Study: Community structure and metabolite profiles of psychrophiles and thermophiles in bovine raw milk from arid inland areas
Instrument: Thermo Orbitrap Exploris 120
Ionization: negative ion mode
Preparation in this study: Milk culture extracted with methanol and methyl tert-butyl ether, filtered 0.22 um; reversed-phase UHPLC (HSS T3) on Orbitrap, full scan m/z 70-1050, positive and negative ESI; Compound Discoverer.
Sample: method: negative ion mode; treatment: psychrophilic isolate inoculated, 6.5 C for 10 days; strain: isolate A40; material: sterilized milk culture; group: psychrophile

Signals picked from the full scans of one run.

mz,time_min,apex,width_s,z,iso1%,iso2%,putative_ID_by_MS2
741.3413,5.90,2.6e5,3,1,70,28,
194.0829,5.90,2.2e5,2,1,11,-,
100.9341,5.92,1.8e6,14,-,-,-,
371.0671,5.93,3.6e5,3,1,29,19,
117.9291,5.93,2.7e5,5,-,-,-,
101.9342,5.93,2.3e5,39,-,-,-,
116.9290,5.93,2.2e6,5,-,-,-,
271.2288,5.94,2.5e5,10,-,-,-,
332.2455,5.94,3.5e5,3,1,18,-,
703.1362,5.94,2.9e5,3,1,25,-,
739.3467,5.96,2.7e5,2,1,44,-,
337.2066,5.97,3.6e6,2,1,20,2,
117.9291,5.97,2.6e5,2,-,-,-,
519.0678,5.98,3.6e5,62,-,-,-,
491.2681,5.98,5.4e5,3,1,34,-,
537.2737,5.98,2.7e5,3,1,27,-,
639.1236,5.99,2.9e5,4,1,25,-,
421.2033,5.99,3.3e5,4,1,32,-,
500.0741,6.01,2.6e5,45,-,-,-,
767.1502,6.01,2.5e5,2,1,21,-,
313.2396,6.01,4.0e5,3,1,20,-,
371.0671,6.01,2.5e5,3,-,-,-,
117.9291,6.02,2.6e5,3,-,-,-,
437.1089,6.03,3.2e6,47,-,-,-,
464.1280,6.03,2.3e6,38,1,32,-,
497.0760,6.03,1.3e6,46,1,37,54,
440.1069,6.03,4.8e5,45,-,-,-,
339.1674,6.05,4.8e5,3,1,19,8,
293.1621,6.05,2.3e5,3,1,11,-,
473.2840,6.06,3.6e6,2,1,29,6,
517.1271,6.06,1.7e6,6,1,18,3,
875.4238,6.06,6.1e5,2,1,60,37,
703.1363,6.06,3.0e5,4,1,26,-,
297.0482,6.06,2.4e5,3,1,18,15,
617.1580,6.07,3.6e5,3,1,29,-,
381.2327,6.08,2.6e6,2,1,21,4,
267.1975,6.08,5.4e5,3,1,21,-,
332.2819,6.10,2.5e5,5,-,-,-,
767.1501,6.12,3.6e5,4,1,29,-,
321.2116,6.12,7.1e5,2,1,19,-,
495.1567,6.13,3.8e5,2,1,23,14,
466.1252,6.13,3.8e5,38,-,-,-,
581.1401,6.13,4.6e6,5,1,22,3,
116.9290,6.13,2.2e6,7,-,-,-,
100.9341,6.13,1.6e6,5,-,-,-,
681.1704,6.14,4.6e5,3,1,29,-,
423.2190,6.14,7.9e5,3,1,28,-,C26H31O5-
100.9341,6.15,1.6e6,3,-,-,-,
425.2591,6.16,1.5e6,2,1,26,3,
533.1220,6.17,1.6e6,3,1,19,4,
872.4511,6.17,4.4e5,3,1,62,44,
591.4655,6.17,2.9e5,35,-,-,-,
116.9290,6.17,2.2e6,1,-,-,-,
313.0796,6.18,7.9e6,2,1,23,14,
297.0482,6.18,1.0e6,2,-,-,-,
439.1059,6.18,1.6e6,46,-,-,-,
438.1099,6.18,1.1e6,44,-,-,-,
831.1617,6.18,4.0e5,3,1,27,-,
745.1835,6.19,5.3e5,3,1,30,-,
524.0951,6.19,4.9e5,42,-,-,-,
645.1529,6.19,7.1e6,4,1,23,3,
717.0837,6.19,3.5e5,4,1,39,-,
117.9291,6.19,3.0e5,13,-,-,-,
635.1243,6.20,3.1e5,4,1,23,31,
469.2855,6.20,7.7e5,2,1,28,-,
402.1329,6.20,2.5e5,31,-,-,-,
895.1737,6.22,3.7e5,3,1,35,-,
838.4670,6.22,2.7e5,2,-,-,-,
295.1413,6.22,5.8e6,2,1,16,6,
597.1351,6.22,3.9e6,3,1,23,3,
249.1356,6.22,2.7e6,2,1,9,8,
614.1222,6.23,2.7e5,2,-,-,-,
100.9341,6.24,1.5e6,3,-,-,-,
809.1958,6.24,5.3e5,3,1,30,-,
513.3120,6.24,4.1e5,2,1,33,-,
269.2131,6.24,6.9e5,3,1,18,-,C16H29O3-
709.1656,6.25,7.0e6,4,1,26,4,
809.0916,6.25,3.6e5,4,1,36,-,
465.3269,6.25,3.0e5,2,1,19,-,
781.0959,6.25,4.7e5,4,1,46,-,
699.1366,6.25,3.3e5,4,1,26,34,
431.3390,6.26,2.1e5,15,-,-,-,
959.1859,6.27,3.0e5,3,1,39,-,
100.9340,6.27,1.6e6,3,-,-,-,
160.9361,6.27,2.8e5,52,-,-,-,
489.2791,6.27,2.2e5,2,1,30,-,
297.2445,6.28,7.3e5,3,1,18,-,C18H33O3-
838.4666,6.28,7.2e5,3,1,49,43,
449.1347,6.28,4.4e5,30,-,-,-,
661.1480,6.29,4.3e6,3,1,24,-,
666.0626,6.29,8.3e5,3,1,48,15,
144.9240,6.29,6.8e5,70,-,-,-,
678.1380,6.29,4.1e5,3,1,22,-,
873.2079,6.29,3.8e5,3,1,32,-,
773.1780,6.30,6.4e6,4,1,28,5,
401.1320,6.30,8.8e5,33,-,-,-,
873.1034,6.30,7.0e5,4,1,41,13,
763.1490,6.30,3.2e5,3,1,23,32,
447.1377,6.30,2.9e6,31,-,-,-,
845.1083,6.30,4.5e5,4,1,43,11,
